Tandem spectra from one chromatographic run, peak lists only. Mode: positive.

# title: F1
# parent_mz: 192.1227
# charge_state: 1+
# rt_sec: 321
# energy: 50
Peak m/z  height
-------------------
60.0807   63
192.1228  100
//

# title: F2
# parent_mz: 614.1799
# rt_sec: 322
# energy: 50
Peak m/z  height
-------------------
72.0355   5
229.9808  5
480.1228  12
481.1326  16
495.1471  48
496.1533  81
555.1674  72
614.1811  100
//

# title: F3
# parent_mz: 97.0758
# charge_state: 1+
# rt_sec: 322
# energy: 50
Peak m/z  height
-------------------
63.5477   11
97.0759   100
//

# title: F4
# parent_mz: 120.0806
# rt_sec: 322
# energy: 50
Peak m/z  height
-------------------
103.0544  42
120.0807  100
//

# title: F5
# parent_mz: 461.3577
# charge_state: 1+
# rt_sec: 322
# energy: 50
Peak m/z  height
-------------------
80.8644   100
//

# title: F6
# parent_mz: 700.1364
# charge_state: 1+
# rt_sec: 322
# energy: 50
Peak m/z  height
-------------------
121.6086  80
142.6006  86
202.9627  82
562.0953  100
//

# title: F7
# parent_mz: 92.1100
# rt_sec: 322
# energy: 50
Peak m/z  height
-------------------
44.0488   28
47.0530   73
74.0866   70
92.1102   100
//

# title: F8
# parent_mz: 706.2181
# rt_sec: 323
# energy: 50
Peak m/z  height
-------------------
111.9360  27
335.9120  35
462.8006  38
472.9618  33
485.3304  33
498.1533  41
557.1661  78
616.1766  100
//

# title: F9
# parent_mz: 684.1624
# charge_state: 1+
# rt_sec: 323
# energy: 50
Peak m/z  height
-------------------
98.8739   77
112.9497  76
147.0956  75
147.9495  74
148.0267  82
232.2684  79
233.9703  76
268.1931  76
345.6870  76
508.4251  78
521.1396  100
531.7963  81
579.1647  83
594.1767  93
//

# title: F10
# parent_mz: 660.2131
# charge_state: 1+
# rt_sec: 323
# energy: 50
Peak m/z  height
-------------------
356.3364  18
497.1410  44
498.1509  72
557.1614  86
616.1768  100
//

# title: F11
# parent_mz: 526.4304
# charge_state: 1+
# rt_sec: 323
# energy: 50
Peak m/z  height
-------------------
75.0077   57
89.0597   100
99.0306   62
155.1331  61
379.0448  62
//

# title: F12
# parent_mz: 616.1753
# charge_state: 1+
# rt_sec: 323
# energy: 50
Peak m/z  height
-------------------
467.0950  2
468.1027  4
469.1122  1
471.1228  1
481.1113  2
482.1181  6
483.1262  10
484.1315  2
496.1337  3
497.1415  37
498.1493  57
557.1623  61
616.1752  100
//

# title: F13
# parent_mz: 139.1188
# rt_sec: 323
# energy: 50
Peak m/z  height
-------------------
44.0487   3
47.0531   9
74.0866   14
92.1101   100
139.1224  8
//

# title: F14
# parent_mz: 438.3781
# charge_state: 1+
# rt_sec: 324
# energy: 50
Peak m/z  height
-------------------
60.0290   91
89.0600   87
163.0328  79
254.7110  100
304.7559  98
//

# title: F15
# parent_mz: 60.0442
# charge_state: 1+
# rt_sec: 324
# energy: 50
Peak m/z  height
-------------------
42.0338   2
43.0178   35
60.0443   100
//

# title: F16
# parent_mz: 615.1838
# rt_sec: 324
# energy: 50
Peak m/z  height
-------------------
103.0802  11
126.0844  12
481.1288  13
482.1338  16
496.1483  46
497.1541  64
556.1742  79
615.1848  100
//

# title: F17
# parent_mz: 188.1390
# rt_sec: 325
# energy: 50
Peak m/z  height
-------------------
45.7072   96
47.6673   80
54.8539   82
59.2521   98
116.2399  81
130.9127  100
157.3916  82
//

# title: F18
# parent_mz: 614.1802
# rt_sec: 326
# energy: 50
Peak m/z  height
-------------------
123.8326  5
480.1237  12
481.1328  22
495.1458  47
496.1543  77
555.1671  81
614.1812  100
//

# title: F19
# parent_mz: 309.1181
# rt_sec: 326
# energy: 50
Peak m/z  height
-------------------
59.0492   43
81.0446   17
122.0712  100
188.0556  27
//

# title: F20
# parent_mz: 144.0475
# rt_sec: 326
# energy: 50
Peak m/z  height
-------------------
58.0651   100
84.0806   74
102.0549  14
//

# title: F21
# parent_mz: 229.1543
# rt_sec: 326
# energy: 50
Peak m/z  height
-------------------
70.0650   40
180.8319  33
188.1910  37
229.1563  100
//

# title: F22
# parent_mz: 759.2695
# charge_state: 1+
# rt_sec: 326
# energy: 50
Peak m/z  height
-------------------
280.7927  8
326.9922  8
378.3194  9
437.6579  7
483.1297  10
497.1423  31
498.1502  69
557.1632  66
616.1763  100
666.9932  9
//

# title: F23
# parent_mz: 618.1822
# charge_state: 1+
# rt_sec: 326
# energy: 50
Peak m/z  height
-------------------
65.9912   16
162.0477  14
201.8230  16
393.3245  15
499.1482  22
500.1543  25
501.1412  100
560.1619  68
//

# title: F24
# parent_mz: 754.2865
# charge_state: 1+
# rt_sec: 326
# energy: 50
Peak m/z  height
-------------------
167.7892  33
307.7120  32
324.8245  33
349.3420  24
492.1559  28
497.1393  55
498.1474  73
557.1630  97
616.1777  100
//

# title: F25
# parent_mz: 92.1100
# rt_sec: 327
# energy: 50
Peak m/z  height
-------------------
44.0464   7
44.0487   30
47.0532   68
74.0865   47
92.1101   100
//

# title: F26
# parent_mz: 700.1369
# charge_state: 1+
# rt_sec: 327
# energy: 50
Peak m/z  height
-------------------
124.9750  100
279.0010  90
//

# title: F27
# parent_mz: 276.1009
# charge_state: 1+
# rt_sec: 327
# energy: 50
Peak m/z  height
-------------------
55.3880   35
90.6683   41
119.7291  36
141.0120  45
200.0859  100
226.8790  34
//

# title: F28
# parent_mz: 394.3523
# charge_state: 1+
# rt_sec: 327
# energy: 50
Peak m/z  height
-------------------
60.2715   100
89.0594   91
98.6247   79
121.3707  94
270.0227  83
//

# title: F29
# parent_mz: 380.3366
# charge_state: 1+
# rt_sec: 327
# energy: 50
Peak m/z  height
-------------------
85.5076   100
114.0811  95
285.7213  94
//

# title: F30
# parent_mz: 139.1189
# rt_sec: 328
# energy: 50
Peak m/z  height
-------------------
44.0486   2
47.0531   9
74.0865   17
92.1101   100
139.1214  6
//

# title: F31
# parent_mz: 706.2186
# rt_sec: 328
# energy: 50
Peak m/z  height
-------------------
327.7614  51
367.9804  50
557.1624  75
616.1769  100
698.5972  51
//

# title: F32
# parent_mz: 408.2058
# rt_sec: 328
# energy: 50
Peak m/z  height
-------------------
58.8955   72
122.0713  100
144.1026  91
154.0839  61
401.4743  72
//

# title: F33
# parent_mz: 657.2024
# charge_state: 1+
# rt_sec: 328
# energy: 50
Peak m/z  height
-------------------
69.6548   65
70.8731   74
174.8143  73
180.6802  100
250.8490  73
414.0957  80
//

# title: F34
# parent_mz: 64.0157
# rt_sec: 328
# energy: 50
Peak m/z  height
-------------------
40.3414   100
53.0663   98
//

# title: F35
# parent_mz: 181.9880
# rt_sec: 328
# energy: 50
Peak m/z  height
-------------------
67.0582   100
112.9665  100
124.9354  81
//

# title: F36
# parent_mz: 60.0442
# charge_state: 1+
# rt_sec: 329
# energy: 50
Peak m/z  height
-------------------
42.0337   2
43.0178   34
60.0443   100
//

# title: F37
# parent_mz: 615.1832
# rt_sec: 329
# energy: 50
Peak m/z  height
-------------------
85.0758   13
225.8921  12
334.3702  12
382.8024  15
482.1328  16
496.1516  59
497.1558  81
556.1701  79
557.1577  19
615.1816  100
//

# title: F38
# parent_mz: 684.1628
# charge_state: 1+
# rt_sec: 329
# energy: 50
Peak m/z  height
-------------------
73.0469   100
116.0740  99
183.1899  92
205.1529  93
214.2631  99
251.9338  100
521.1455  91
//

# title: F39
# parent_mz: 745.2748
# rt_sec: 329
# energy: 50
Peak m/z  height
-------------------
189.0596  28
199.7870  28
309.3074  27
372.0406  31
496.1515  50
555.1671  100
614.1779  78
//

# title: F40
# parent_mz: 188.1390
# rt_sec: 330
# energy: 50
Peak m/z  height
-------------------
60.9278   100
94.8116   89
//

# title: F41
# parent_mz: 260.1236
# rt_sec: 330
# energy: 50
Peak m/z  height
-------------------
56.5004   52
59.0731   60
60.0809   100
66.7190   52
68.8667   62
71.4806   65
76.2745   58
107.2192  62
135.2528  55
157.0441  57
//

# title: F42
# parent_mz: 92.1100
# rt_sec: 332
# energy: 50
Peak m/z  height
-------------------
44.0487   28
47.0531   69
61.0645   7
74.0866   69
92.1102   100
//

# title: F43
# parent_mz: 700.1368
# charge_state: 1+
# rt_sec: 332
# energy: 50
Peak m/z  height
-------------------
128.2477  83
163.5211  88
297.5288  92
314.5518  85
404.9797  88
459.3695  83
614.9126  100
//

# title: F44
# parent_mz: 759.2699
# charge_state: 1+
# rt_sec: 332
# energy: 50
Peak m/z  height
-------------------
206.9034  5
307.6700  5
497.1434  27
498.1512  50
557.1623  71
616.1763  100
//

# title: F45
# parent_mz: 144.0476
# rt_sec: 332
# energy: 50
Peak m/z  height
-------------------
58.0651   100
84.0806   79
102.0548  11
//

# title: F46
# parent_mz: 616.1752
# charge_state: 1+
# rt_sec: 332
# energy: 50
Peak m/z  height
-------------------
467.0957  2
468.1024  5
469.1110  1
470.1169  1
481.1104  2
482.1179  6
483.1262  11
496.1339  3
497.1418  38
498.1497  59
557.1627  58
616.1758  100
//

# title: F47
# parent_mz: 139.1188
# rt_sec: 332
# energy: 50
Peak m/z  height
-------------------
47.0531   10
74.0866   15
92.1101   100
139.1214  5
//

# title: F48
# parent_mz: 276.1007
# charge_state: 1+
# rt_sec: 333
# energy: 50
Peak m/z  height
-------------------
141.0120  37
185.0604  18
200.0852  100
260.9037  17
//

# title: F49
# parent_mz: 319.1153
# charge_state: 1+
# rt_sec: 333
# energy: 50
Peak m/z  height
-------------------
62.3105   70
94.5132   89
137.7043  73
156.5541  75
174.3870  81
187.5045  100
285.1819  76
298.7760  76
//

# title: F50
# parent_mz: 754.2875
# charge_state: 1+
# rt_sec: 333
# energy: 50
Peak m/z  height
-------------------
105.0577  23
122.1535  24
497.1393  48
498.1506  39
554.3264  28
557.1621  75
616.1779  100
//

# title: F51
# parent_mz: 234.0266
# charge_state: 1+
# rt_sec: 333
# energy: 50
Peak m/z  height
-------------------
89.3359   71
117.5228  100
119.8815  77
197.9242  92
209.9906  100
//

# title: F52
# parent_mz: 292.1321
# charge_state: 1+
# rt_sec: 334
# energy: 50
Peak m/z  height
-------------------
51.4887   84
57.0096   100
83.5282   99
87.6860   77
97.0521   78
181.7502  77
//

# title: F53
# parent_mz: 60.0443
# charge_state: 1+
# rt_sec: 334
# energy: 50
Peak m/z  height
-------------------
42.0337   1
43.0178   34
60.0443   100
//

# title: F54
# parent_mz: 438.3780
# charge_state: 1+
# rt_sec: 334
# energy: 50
Peak m/z  height
-------------------
61.0505   100
61.9354   92
104.9817  95
241.9238  86
288.3256  92
324.4045  90
//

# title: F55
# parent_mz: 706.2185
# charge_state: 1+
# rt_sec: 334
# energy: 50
Peak m/z  height
-------------------
103.1039  83
509.1636  100
583.7560  92
625.2571  95
//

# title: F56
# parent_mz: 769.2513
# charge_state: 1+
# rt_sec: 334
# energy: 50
Peak m/z  height
-------------------
81.0201   72
208.7809  71
521.1407  100
594.1664  83
608.9175  66
//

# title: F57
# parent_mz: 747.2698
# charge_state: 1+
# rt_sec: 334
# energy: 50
Peak m/z  height
-------------------
468.1090  3
482.1194  4
483.1261  11
497.1421  35
498.1491  56
557.1627  83
616.1764  100
657.2017  3
//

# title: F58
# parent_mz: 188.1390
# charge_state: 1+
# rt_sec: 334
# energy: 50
Peak m/z  height
-------------------
42.6741   92
50.2194   85
71.6198   88
83.9649   87
88.6097   100
89.9143   90
//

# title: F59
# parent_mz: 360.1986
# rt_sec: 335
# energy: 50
Peak m/z  height
-------------------
84.0440   98
91.0543   100
95.8964   74
164.9432  65
//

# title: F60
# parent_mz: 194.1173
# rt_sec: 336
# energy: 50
Peak m/z  height
-------------------
52.9560   25
58.0652   38
101.0111  28
135.0445  100
194.1176  48
//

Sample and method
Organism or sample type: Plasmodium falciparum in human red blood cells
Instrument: Thermo Orbitrap Exploris 240
Sample: time: 12 h; health: infected; treatment: vehicle (DMSO); material: red blood cells; strain: PfD7-GFP; chromatography: HILIC; Atlantis Premier BEH Z-HILIC (100 x 2.1mm, 1.7um)
Data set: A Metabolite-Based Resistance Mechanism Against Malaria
